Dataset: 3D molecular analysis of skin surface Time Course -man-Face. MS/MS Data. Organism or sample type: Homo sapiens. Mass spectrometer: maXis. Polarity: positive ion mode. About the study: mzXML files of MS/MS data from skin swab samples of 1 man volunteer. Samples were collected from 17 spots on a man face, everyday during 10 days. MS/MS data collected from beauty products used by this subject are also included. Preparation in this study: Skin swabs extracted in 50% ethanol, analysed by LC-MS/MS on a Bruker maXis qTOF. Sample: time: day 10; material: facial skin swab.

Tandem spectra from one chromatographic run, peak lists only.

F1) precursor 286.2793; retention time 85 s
103.074   853
113.061   490
129.989   762
183.115   708
211.104   599
216.125   817
220.211   291
243.236   708
244.229   690
257.251   617
261.244   962
266.871   999
269.904   327
275.250   581
280.829   182
281.176   163
284.264   617
286.277   708

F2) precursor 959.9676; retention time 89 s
251.067   687
469.126   645
505.906   604
581.929   999
601.950   749
603.954   791
647.865   937
691.327   562
750.579   687
791.567   770
827.060   604
892.902   562
943.057   312
957.953   500
959.969   874

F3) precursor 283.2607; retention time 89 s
107.137   398
125.981   419
152.035   408
153.124   408
166.091   999
167.136   440
171.172   408
181.156   398
196.033   398
219.211   473
241.213   451
243.228   398
247.259   473
257.243   440
265.255   473
266.265   419
275.273   430
281.246   387

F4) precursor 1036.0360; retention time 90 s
113.106   444
115.038   411
228.089   366
249.065   333
251.133   400
306.850   411
431.007   588
569.906   266
718.993   355
725.331   544
729.099   377
849.023   322
898.251   333
922.018   389
934.970   289
943.982   999
944.973   355
945.981   300

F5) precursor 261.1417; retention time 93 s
84.950   31
116.058   112
116.075   391
117.060   341
132.103   999
133.107   254
134.050   329
188.997   279
198.090   236
198.111   633
240.141   62
244.109   223
244.921   273

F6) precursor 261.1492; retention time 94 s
97.107   411
115.053   323
132.105   999
134.997   539
146.058   353
170.114   411
198.106   480
215.052   451
220.950   431
223.100   451
243.142   402
243.164   382
244.115   882
244.137   509
245.114   323
245.220   353
246.059   372
259.074   421

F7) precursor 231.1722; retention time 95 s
116.073   500
118.084   478
138.095   500
148.830   372
183.117   330
214.959   393
214.994   351
229.111   999
229.151   521
231.168   393

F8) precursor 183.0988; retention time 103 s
88.894   400
97.970   490
113.986   230
114.011   320
125.984   270
130.992   300
131.975   350
139.963   330
141.959   519
142.945   280
142.964   529
154.967   370
156.134   200
159.972   799
166.047   380
181.073   360
183.098   999

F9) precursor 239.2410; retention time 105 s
131.975   361
154.940   308
196.954   340
206.134   351
219.202   393
222.120   521
223.133   181
223.204   999
223.799   414

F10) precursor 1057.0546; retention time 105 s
114.099   450
233.118   351
246.019   395
328.904   406
487.393   571
610.905   373
635.980   329
702.988   461
817.217   428
927.324   417
943.997   999
946.973   439
962.754   329
994.576   527
1002.740   450
1020.127   472
1037.979   329
1040.949   351

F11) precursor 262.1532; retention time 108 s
84.986   396
95.045   415
132.101   999
133.105   405
135.055   254
164.926   273
177.956   405
198.111   311
221.110   226
235.125   311
236.935   396
243.130   368
244.125   405
244.134   405

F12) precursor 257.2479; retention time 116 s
115.070   218
131.117   427
132.106   400
147.943   418
153.122   427
165.166   354
178.174   409
187.169   509
199.097   372
199.918   418
218.943   209
219.217   999
219.930   363
233.213   400
237.224   481
255.139   272
255.241   209
257.244   327

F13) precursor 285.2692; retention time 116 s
111.083   394
117.075   494
145.128   363
168.927   383
173.152   282
179.073   363
196.978   50
219.210   373
221.255   353
223.903   343
238.092   242
243.230   999
261.235   394
268.255   333
283.128   313
283.155   394

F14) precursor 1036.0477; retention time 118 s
115.034   438
544.004   342
557.084   359
645.689   280
692.034   228
729.992   166
780.942   289
811.480   350
827.708   193
834.288   447
850.596   342
913.527   386
943.063   403
943.971   999
944.989   96
945.993   166
948.848   105

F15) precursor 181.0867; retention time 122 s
95.893   296
99.946   248
100.940   384
113.966   176
141.958   999
144.157   216
159.967   280

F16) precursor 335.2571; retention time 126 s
136.074   630
151.101   569
157.135   615
185.051   400
209.952   476
222.093   569
237.095   738
239.217   569
258.028   430
267.177   492
267.815   307
270.061   615
275.204   522
276.192   415
311.189   507
316.130   999
318.122   815
320.167   476

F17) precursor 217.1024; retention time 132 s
90.043   759
125.096   779
144.079   999
145.817   360
173.110   779
183.104   999
192.983   759
215.122   700
215.198   680

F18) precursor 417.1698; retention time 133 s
116.067   271
183.098   232
233.112   205
237.125   331
240.141   238
265.102   152
279.110   245
290.045   265
312.123   324
317.108   271
323.022   139
335.328   132
383.184   159
387.086   139
410.703   284
414.277   284
414.731   331
417.170   999

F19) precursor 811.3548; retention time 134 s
110.066   826
138.063   518
191.096   592
212.109   580
214.038   641
239.116   580
241.083   567
260.052   543
267.115   716
357.123   567
413.192   531
500.014   518
530.052   592
621.066   863
661.621   703
686.114   666
799.342   753
808.874   999

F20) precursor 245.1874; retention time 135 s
109.992   341
118.098   386
131.861   266
135.045   285
154.826   278
187.060   285
187.111   329
189.129   266
197.128   405
200.129   266
207.141   341
212.898   278
219.205   278
226.181   278
227.092   316
228.182   329
229.984   310
245.188   999

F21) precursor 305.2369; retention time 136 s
146.065   999
160.080   517
205.089   535
238.080   785
238.888   446
245.083   589
247.241   624
249.952   731
264.105   838
277.878   660
287.141   767
287.205   482
288.187   821
293.779   553
298.151   535
303.114   803
303.193   892

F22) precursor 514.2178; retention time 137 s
110.069   822
130.049   617
148.062   617
167.089   489
218.869   453
235.090   999
236.089   524
267.145   432
409.171   496
409.680   468
418.179   595
440.695   652
465.186   475
496.701   539
502.295   503
505.214   559
505.715   694
507.985   489

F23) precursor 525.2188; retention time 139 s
203.093   918
293.179   741
321.175   741
333.127   838
359.134   967
397.104   838
407.190   660
466.238   773
468.226   709
475.068   660
477.209   693
485.243   870
513.234   838
521.736   709
522.259   999
522.910   693
523.292   693
525.220   676

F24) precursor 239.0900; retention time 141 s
99.053   211
113.053   99
135.113   202
139.107   193
143.114   305
154.202   49
156.079   184
181.044   193
187.937   139
196.924   134
205.911   206
219.214   197
220.128   237
221.077   287
223.100   170
223.200   278
237.132   193
239.089   999

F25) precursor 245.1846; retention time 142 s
93.019   120
115.085   131
132.099   201
133.101   125
139.018   139
187.090   123
187.117   196
194.935   128
197.130   298
198.127   144
199.181   136
202.099   125
204.099   139
208.154   139
209.114   125
227.174   139
243.235   149
245.185   999

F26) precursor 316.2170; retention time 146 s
127.049   690
139.034   872
148.095   708
157.137   708
159.117   763
167.088   854
187.106   708
191.022   708
199.181   690
205.099   726
207.106   890
228.176   745
251.155   999
257.274   908
264.089   672
306.195   890
311.174   818
314.236   763

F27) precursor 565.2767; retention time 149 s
138.069   184
153.060   192
323.147   228
323.180   232
345.233   155
370.914   208
426.848   261
443.077   159
458.270   159
499.685   155
503.366   220
527.302   167
529.718   159
532.268   249
535.270   179
556.981   236
558.716   204
565.281   999

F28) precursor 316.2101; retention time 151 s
102.089   374
120.020   382
126.004   382
154.057   382
182.128   487
183.064   348
185.127   851
187.099   382
197.136   556
204.158   452
219.126   330
224.070   321
226.982   408
227.170   400
229.215   400
244.131   321
263.104   365
316.210   999

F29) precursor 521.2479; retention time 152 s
162.936   481
242.194   435
299.095   407
378.682   398
386.210   388
402.728   425
451.957   398
474.032   462
480.489   999
487.758   592
498.000   500
498.502   462
505.553   444
507.524   629
513.969   638
514.755   398
519.255   398
519.466   546

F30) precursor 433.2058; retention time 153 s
112.075   301
121.086   346
127.009   229
137.058   312
145.061   229
154.096   257
270.133   246
275.742   374
344.199   374
354.158   296
363.195   329
376.706   307
393.756   240
417.256   234
430.850   290
431.242   530
431.256   413
433.203   999

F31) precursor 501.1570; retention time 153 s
107.063   147
122.858   198
280.042   151
297.681   210
309.135   186
354.211   182
369.792   147
420.662   147
444.482   218
458.224   147
471.103   163
482.769   186
490.232   174
492.588   174
498.738   242
499.285   281
499.534   190
501.162   999

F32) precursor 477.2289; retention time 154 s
98.065   135
182.056   141
209.079   153
226.161   141
227.095   135
231.178   153
232.063   123
269.133   150
299.121   126
305.186   141
308.187   129
334.665   126
360.214   144
424.872   147
442.935   135
460.732   141
475.259   132
477.232   999

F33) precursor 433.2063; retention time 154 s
138.076   176
142.102   143
156.081   133
163.025   202
204.138   130
231.172   160
256.135   153
323.176   140
325.194   160
360.146   156
362.685   172
363.166   182
373.072   130
373.183   163
374.168   140
391.158   176
431.470   179
433.205   999

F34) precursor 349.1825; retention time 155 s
97.021   65
120.081   56
148.097   62
166.081   81
185.124   74
186.084   58
203.090   66
212.939   77
216.107   59
226.235   75
233.161   58
237.095   72
291.185   66
312.088   60
334.967   65
344.852   102
347.111   58
349.183   999

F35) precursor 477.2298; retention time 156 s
136.067   192
197.074   196
228.059   233
251.124   173
256.122   214
263.146   210
291.070   228
302.106   242
362.120   187
366.268   187
415.067   255
444.238   306
445.699   315
458.692   192
459.292   210
463.907   269
472.832   237
477.228   999

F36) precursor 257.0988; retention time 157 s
103.072   94
111.043   92
130.096   74
131.110   60
144.109   96
159.125   78
181.942   80
195.096   78
197.178   78
199.178   89
215.032   65
219.215   98
221.110   67
237.214   69
238.215   92
254.243   72
255.122   69
257.099   999

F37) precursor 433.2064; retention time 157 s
99.043   51
111.043   67
132.094   47
197.074   65
199.184   53
203.065   48
243.133   58
261.128   49
271.122   58
284.124   161
308.156   58
311.209   48
319.192   47
415.234   54
419.034   59
425.221   54
428.865   55
433.204   999

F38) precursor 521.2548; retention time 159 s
206.088   142
243.139   114
257.130   119
263.142   114
266.154   114
336.192   119
411.692   131
428.725   114
430.908   131
439.244   154
456.304   126
474.222   121
480.492   124
492.124   114
498.496   129
510.725   116
515.260   197
521.259   999

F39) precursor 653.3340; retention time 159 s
143.117   336
285.107   313
399.118   359
442.227   442
487.266   389
519.874   366
521.973   343
523.220   343
534.764   412
544.803   328
585.636   351
593.955   343
615.123   442
643.996   389
650.061   328
651.644   488
651.828   328
653.332   999

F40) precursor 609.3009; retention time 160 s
213.127   173
250.046   140
279.167   143
298.148   153
334.086   127
356.157   186
373.222   123
406.223   173
513.392   140
553.300   163
561.009   133
566.775   163
576.129   130
604.762   170
606.334   183
606.760   140
607.309   123
609.305   999

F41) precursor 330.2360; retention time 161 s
118.083   521
131.008   617
137.135   542
171.147   861
173.125   478
178.823   468
187.861   510
198.138   468
201.106   638
201.126   765
231.175   638
232.173   478
269.133   744
273.144   510
296.988   553
328.183   531
328.221   999
330.232   478

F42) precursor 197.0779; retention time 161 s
85.032   309
115.968   365
139.098   278
140.956   254
154.962   222
160.103   285
174.985   293
177.055   325
179.118   317
181.132   95
181.151   270
195.057   238
195.146   238
197.078   999

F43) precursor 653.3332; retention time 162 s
122.063   262
239.060   227
243.279   247
254.152   222
265.093   267
268.021   247
528.807   278
548.097   308
575.966   343
618.312   272
618.713   363
630.331   338
645.001   353
648.955   227
649.630   232
649.929   257
650.868   227
653.336   999

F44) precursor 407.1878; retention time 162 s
128.155   77
146.063   153
162.073   93
163.020   70
187.984   70
219.119   70
243.154   88
268.154   72
290.154   73
321.061   70
349.042   77
361.191   95
381.690   113
386.746   87
387.198   72
404.201   113
405.209   73
407.187   999

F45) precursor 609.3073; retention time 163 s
222.126   117
241.083   120
366.135   123
368.198   146
443.136   138
447.664   146
450.549   117
461.198   138
473.560   132
526.219   129
534.240   144
578.257   120
585.029   158
590.332   141
603.524   182
607.329   170
607.633   138
609.310   999

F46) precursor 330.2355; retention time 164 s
137.063   449
159.094   356
171.146   968
185.179   380
199.147   999
201.126   534
202.025   434
213.163   859
215.178   387
219.137   906
256.154   418
265.164   387
266.189   333
273.177   380
283.121   356
299.183   372
299.224   325
330.237   627

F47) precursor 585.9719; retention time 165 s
106.050   251
120.081   374
130.103   296
145.078   273
177.145   273
184.010   257
224.902   251
425.734   296
446.347   251
512.278   279
532.038   296
550.966   313
557.028   324
565.444   301
568.311   301
578.774   268
583.629   324
585.971   999

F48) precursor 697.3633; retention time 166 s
112.081   289
174.080   289
195.115   327
235.147   295
259.074   289
326.171   276
384.272   333
406.664   276
439.181   283
570.344   289
634.270   276
647.754   320
663.660   446
693.296   377
694.014   364
695.048   327
695.332   314
697.363   999

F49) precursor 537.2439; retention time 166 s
120.088   589
147.077   526
391.717   463
402.736   652
413.674   526
476.909   484
479.250   599
480.781   463
492.062   767
495.893   484
527.549   631
529.269   536
533.003   484
533.706   631
534.217   589
535.026   526
535.237   925
535.291   999

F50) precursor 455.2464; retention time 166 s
111.041   432
125.061   406
175.090   390
199.094   381
217.062   432
246.050   533
279.164   457
283.085   517
295.159   415
302.217   466
305.186   381
345.204   390
360.902   440
399.213   517
431.280   381
435.000   457
453.260   517
455.248   999

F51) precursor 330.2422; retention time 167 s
117.066   322
132.926   404
170.080   438
171.156   356
185.174   335
200.103   349
201.124   999
215.140   315
219.129   506
225.087   329
225.162   315
226.080   329
273.111   329
287.087   349
288.174   335
294.148   383
303.107   383
305.676   322

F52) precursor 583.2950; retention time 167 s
211.064   726
212.135   696
225.138   818
322.193   696
358.166   726
393.093   681
401.156   833
407.025   802
516.897   741
519.226   939
530.094   863
545.635   726
560.557   726
570.805   999
575.866   818
581.255   741
581.765   741
583.295   969

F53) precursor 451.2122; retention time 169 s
120.083   369
135.062   183
248.083   183
251.178   179
265.031   204
277.117   197
356.221   190
378.880   233
393.213   311
394.219   175
417.837   200
437.506   193
444.956   193
447.735   226
449.185   226
449.218   218
449.707   222
451.213   999

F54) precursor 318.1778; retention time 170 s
132.081   556
144.083   488
157.030   413
158.087   406
185.128   421
204.141   390
205.097   766
206.105   353
222.984   368
231.060   360
248.071   368
252.172   368
259.112   428
280.145   346
301.148   579
307.171   436
316.152   999
316.225   346

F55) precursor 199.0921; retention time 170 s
98.041   270
112.010   295
129.101   369
129.960   262
140.956   295
159.029   352
174.974   369
179.990   311
181.961   254
197.079   459
197.113   426
199.092   999

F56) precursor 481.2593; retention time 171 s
138.064   38
186.111   36
204.121   65
216.951   35
278.155   40
279.162   50
359.191   37
394.206   39
410.264   40
426.897   38
440.258   35
443.249   54
457.019   36
464.757   44
476.430   40
478.227   66
479.242   116
481.263   999

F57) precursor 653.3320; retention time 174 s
120.086   61
293.148   63
381.227   47
386.178   54
418.004   59
476.214   48
505.029   49
533.633   55
539.289   63
558.734   53
566.751   48
590.250   52
605.227   55
628.773   57
630.351   68
633.338   56
647.982   54
653.332   999

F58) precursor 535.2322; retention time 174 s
127.087   266
211.006   225
216.134   220
230.099   251
243.050   282
262.146   266
334.097   236
431.077   225
448.207   251
461.762   230
477.226   328
483.556   251
495.472   410
511.036   282
512.224   266
532.271   271
533.600   312
535.235   999

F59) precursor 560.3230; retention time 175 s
99.045   215
99.085   190
173.083   219
261.135   326
267.171   239
286.164   206
293.138   194
414.221   215
445.284   223
480.005   215
496.873   256
502.255   239
527.741   190
534.511   248
543.298   520
544.302   508
557.268   260
560.328   999

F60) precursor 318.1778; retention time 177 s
103.052   347
118.065   673
122.058   319
143.076   541
159.090   562
160.125   361
170.056   333
188.068   652
205.095   590
218.975   326
252.175   423
254.126   326
254.167   326
271.145   340
301.154   534
311.663   326
316.146   999
318.177   638

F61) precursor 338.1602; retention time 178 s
99.049   72
143.117   69
144.994   57
151.070   57
166.081   58
205.106   53
208.102   71
217.118   64
223.100   75
243.087   55
245.083   66
254.117   57
259.119   50
276.063   51
319.082   53
323.273   53
336.141   69
338.161   999

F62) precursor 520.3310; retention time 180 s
124.019   381
232.174   398
239.094   390
245.192   542
248.143   550
254.072   550
340.270   440
375.224   457
455.726   398
480.480   406
498.493   660
503.307   643
506.273   508
507.483   567
513.270   398
518.258   491
518.313   406
520.334   999

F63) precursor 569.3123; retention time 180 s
142.955   59
195.101   54
308.662   53
401.774   55
407.158   53
426.211   56
446.196   54
450.139   61
455.709   71
468.204   55
470.231   54
489.113   62
566.285   191
567.112   74
567.225   60
567.288   208
567.800   229
569.313   999

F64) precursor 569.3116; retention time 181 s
110.095   40
146.096   39
151.050   40
169.067   45
260.110   47
266.166   39
276.083   45
277.185   39
306.174   43
309.057   41
450.726   40
476.287   41
555.788   56
560.278   46
565.288   39
566.292   152
567.293   151
569.314   999

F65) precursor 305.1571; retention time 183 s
101.040   579
121.047   486
137.072   683
147.875   592
151.036   539
165.048   683
169.041   526
186.100   605
188.104   618
192.176   526
220.068   999
238.078   605
264.105   500
267.210   486
277.069   697
299.152   670
303.148   500
303.228   579

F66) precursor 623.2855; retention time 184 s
136.077   126
274.099   119
291.097   129
301.080   126
348.191   119
387.145   133
402.704   124
560.293   121
565.294   308
566.275   129
585.694   170
585.752   141
616.927   131
619.649   141
620.989   121
621.321   162
621.768   167
623.289   999

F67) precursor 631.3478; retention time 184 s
127.042   216
127.085   205
196.117   220
217.109   201
252.318   208
324.103   197
331.179   201
369.222   232
481.296   205
501.582   228
514.700   201
546.459   205
567.785   240
618.218   197
622.862   220
626.325   240
629.329   208
631.352   999

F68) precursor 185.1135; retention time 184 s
132.974   217
141.180   130
141.981   209
151.060   274
156.963   191
163.971   187
165.090   248
171.076   209
185.116   999

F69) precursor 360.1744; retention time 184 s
95.084   35
99.042   37
125.060   35
129.051   37
135.055   34
169.103   37
181.079   41
186.108   39
196.073   35
199.032   41
199.178   42
227.171   61
252.131   38
257.194   35
302.702   40
313.211   42
349.186   77
360.176   999

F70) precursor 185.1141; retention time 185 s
100.956   169
117.862   267
127.968   216
140.114   127
140.998   195
141.957   127
146.060   229
151.072   174
155.111   182
156.096   186
163.124   102
167.106   131
169.085   216
174.974   148
181.116   127
181.924   195
181.950   123
185.116   999

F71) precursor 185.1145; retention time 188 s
106.144   106
115.966   84
124.078   90
127.096   96
128.097   72
139.074   86
141.957   67
141.978   63
150.845   112
156.975   112
159.964   92
163.108   72
165.054   45
167.113   120
185.114   999

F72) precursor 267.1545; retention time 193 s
109.045   52
142.168   62
148.015   48
148.073   46
151.150   51
154.099   67
167.031   59
171.803   58
173.060   58
191.031   72
211.078   64
217.077   64
247.128   74
251.228   55
259.055   60
265.103   54
265.141   245
267.156   999

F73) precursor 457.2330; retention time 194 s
186.095   118
187.139   97
210.119   175
230.111   97
283.178   102
294.171   104
296.151   100
350.184   137
430.487   117
434.228   98
434.688   98
435.743   98
454.222   179
454.533   126
454.719   164
455.212   139
455.263   131
457.234   999

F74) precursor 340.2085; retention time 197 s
130.960   398
133.083   999
145.873   419
146.060   719
146.096   537
155.101   569
157.050   494
165.092   473
165.200   387
212.083   623
222.853   430
223.097   365
247.125   634
292.117   398
294.096   516
295.176   365
296.220   398
321.315   516
